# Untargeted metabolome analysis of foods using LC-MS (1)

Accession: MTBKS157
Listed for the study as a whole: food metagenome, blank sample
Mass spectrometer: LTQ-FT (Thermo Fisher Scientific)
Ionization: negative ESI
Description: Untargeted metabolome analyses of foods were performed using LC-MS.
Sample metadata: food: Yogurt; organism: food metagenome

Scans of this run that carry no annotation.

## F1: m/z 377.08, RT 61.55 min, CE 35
160.9590 : 70
178.9969 : 36
302.9132 : 35
306.0225 : 31
309.0632 : 29
313.1691 : 29
331.0732 : 39
333.0948 : 39
349.0876 : 30
359.2355 : 100

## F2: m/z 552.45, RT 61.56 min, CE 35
203.8298 : 16
372.3742 : 20
455.4139 : 14
456.3684 : 50
478.3212 : 18
498.2537 : 23
515.9407 : 100
534.0324 : 55
534.8924 : 51
538.2822 : 14

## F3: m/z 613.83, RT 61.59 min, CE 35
404.3167 : 28
431.1458 : 24
470.9088 : 21
494.1061 : 24
559.4378 : 47
569.2932 : 25
577.7314 : 86
586.1430 : 33
595.3514 : 100
604.7264 : 45

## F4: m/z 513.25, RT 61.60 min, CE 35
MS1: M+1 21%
351.2427 : 100
377.2137 : 5
393.3189 : 12
433.4783 : 6
445.0316 : 8
467.0325 : 24
476.4341 : 9
477.2677 : 10
478.2111 : 9
495.2319 : 83

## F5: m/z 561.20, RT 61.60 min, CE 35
397.4348 : 45
472.9896 : 43
477.0085 : 91
499.3691 : 33
501.0673 : 29
514.6898 : 100
516.9474 : 32
524.8493 : 35
543.2471 : 55
552.2170 : 29

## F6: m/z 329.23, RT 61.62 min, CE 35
171.0530 : 17
211.0227 : 36
229.2132 : 31
267.1548 : 12
269.1417 : 13
283.1115 : 11
285.1740 : 16
291.2509 : 10
293.2204 : 28
311.2016 : 100

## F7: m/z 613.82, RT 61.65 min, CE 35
385.3459 : 100
460.0929 : 36
517.3456 : 55
552.4628 : 94
567.5927 : 45
569.8129 : 34
576.0692 : 100
578.0518 : 61
592.1081 : 39
595.3679 : 94

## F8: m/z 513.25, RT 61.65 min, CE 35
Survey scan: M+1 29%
351.2939 : 65
359.2557 : 11
393.3687 : 18
395.4506 : 12
466.8804 : 17
467.5197 : 13
469.9996 : 13
477.2198 : 17
495.3439 : 100
504.0911 : 15

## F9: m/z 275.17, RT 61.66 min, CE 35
231.0527 : 2
257.1579 : 100
259.2300 : 3

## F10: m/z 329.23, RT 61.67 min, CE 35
171.0903 : 40
211.0806 : 31
229.2295 : 32
243.1865 : 10
267.1497 : 14
285.0020 : 15
285.8806 : 9
287.1097 : 9
293.2514 : 31
311.1647 : 100

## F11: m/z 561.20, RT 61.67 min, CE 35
446.9226 : 34
455.4661 : 55
460.1696 : 43
471.0848 : 31
499.4875 : 60
515.2042 : 100
525.2411 : 38
542.6422 : 32
543.6540 : 66
552.3924 : 40

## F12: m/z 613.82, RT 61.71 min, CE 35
296.9728 : 23
524.2055 : 42
527.1285 : 32
545.9374 : 48
567.9601 : 58
580.2080 : 30
594.9030 : 42
595.7254 : 100
596.3868 : 74
597.0836 : 32

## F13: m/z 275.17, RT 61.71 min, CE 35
229.1082 : 1
257.1921 : 100

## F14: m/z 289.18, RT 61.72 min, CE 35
227.0744 : 2
245.0006 : 3
246.0436 : 1
253.2394 : 2
259.7997 : 1
271.1791 : 100
273.3189 : 2

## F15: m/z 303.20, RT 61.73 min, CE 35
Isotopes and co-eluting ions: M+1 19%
208.9666 : 2
257.0412 : 2
259.1644 : 2
268.2145 : 2
273.0903 : 2
274.0072 : 1
285.2489 : 100
287.3271 : 3

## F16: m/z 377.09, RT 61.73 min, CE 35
126.8691 : 28
161.0053 : 44
172.9515 : 22
297.3304 : 22
305.2250 : 55
331.1462 : 100
333.3544 : 28
341.2355 : 57
352.9309 : 39
358.8216 : 88

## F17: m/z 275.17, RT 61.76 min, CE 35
231.0605 : 1
245.1588 : 1
257.1638 : 100
259.2924 : 3

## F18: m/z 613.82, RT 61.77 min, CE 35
304.0792 : 10
313.8528 : 9
448.4122 : 9
463.2319 : 12
481.5413 : 11
517.1018 : 12
525.4152 : 15
567.8781 : 39
578.1836 : 35
595.4457 : 100

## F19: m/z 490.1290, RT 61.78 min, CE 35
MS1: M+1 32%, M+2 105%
418.1858 : 5
420.1363 : 7
445.4861 : 4
446.1863 : 10
448.4016 : 5
454.1628 : 45
455.6707 : 26
456.3083 : 100
473.3224 : 12
476.1720 : 4

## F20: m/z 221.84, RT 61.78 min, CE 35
113.0243 : 7
131.0027 : 33
150.8070 : 10
159.0293 : 8
161.8685 : 12
175.0485 : 6
191.1930 : 9
203.0969 : 63
203.8746 : 100
204.9597 : 34

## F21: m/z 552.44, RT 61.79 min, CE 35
203.9532 : 33
220.1758 : 21
221.9104 : 64
377.3048 : 29
404.2062 : 15
456.3200 : 72
467.5086 : 13
506.2260 : 19
514.2449 : 34
516.0517 : 100

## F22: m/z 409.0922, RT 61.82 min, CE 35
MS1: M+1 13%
175.0474 : 100
310.8200 : 16
329.1578 : 22
362.9751 : 66
364.3671 : 22
365.3875 : 26
371.2217 : 24
373.1468 : 69
390.2869 : 62
391.2248 : 46

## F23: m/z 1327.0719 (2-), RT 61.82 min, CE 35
599.5820 : 18
1046.2006 : 23
1116.7126 : 87
1147.6997 : 19
1225.4369 : 100
1242.5242 : 21
1296.3337 : 48
1404.6842 : 17
1892.6266 : 21
1956.0746 : 32

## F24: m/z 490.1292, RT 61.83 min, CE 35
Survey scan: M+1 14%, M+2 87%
445.3933 : 8
446.1313 : 6
448.4189 : 7
454.2683 : 32
455.3224 : 12
456.3126 : 100
457.3496 : 7
463.5376 : 4
468.9915 : 5
474.0074 : 6

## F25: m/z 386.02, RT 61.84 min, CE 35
244.0752 : 3
291.2293 : 3
311.9413 : 3
342.2262 : 5
348.1188 : 2
350.0892 : 100
351.0549 : 6
358.0167 : 4
367.2501 : 16
368.1123 : 12

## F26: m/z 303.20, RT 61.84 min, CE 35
208.9300 : 1
231.0436 : 1
234.9044 : 3
248.9758 : 1
257.1893 : 2
259.2652 : 2
261.8443 : 1
267.0017 : 3
285.2555 : 100
287.2354 : 2

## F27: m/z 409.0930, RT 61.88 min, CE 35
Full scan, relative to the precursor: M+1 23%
175.1060 : 100
295.0460 : 28
338.3692 : 22
363.1189 : 58
365.1206 : 51
367.1161 : 22
372.3517 : 25
373.2429 : 51
390.8523 : 96
392.1690 : 19

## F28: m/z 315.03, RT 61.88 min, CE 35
235.0974 : 100
236.1049 : 4
252.2474 : 2
269.1667 : 1
271.9603 : 1
279.1040 : 2
297.1058 : 9

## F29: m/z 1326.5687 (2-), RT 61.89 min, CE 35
599.5655 : 12
760.4658 : 15
1116.5907 : 55
1225.3291 : 100
1242.5912 : 27
1265.4935 : 20
1295.8796 : 12
1296.5195 : 30
1305.2114 : 20
1410.4926 : 13

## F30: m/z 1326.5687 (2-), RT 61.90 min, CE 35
1107.8242 : 53
1116.5034 : 73
1117.2657 : 70
1194.8538 : 30
1225.1434 : 100
1242.5656 : 26
1265.7751 : 34
1296.2576 : 62
1306.1108 : 29
1652.5610 : 40
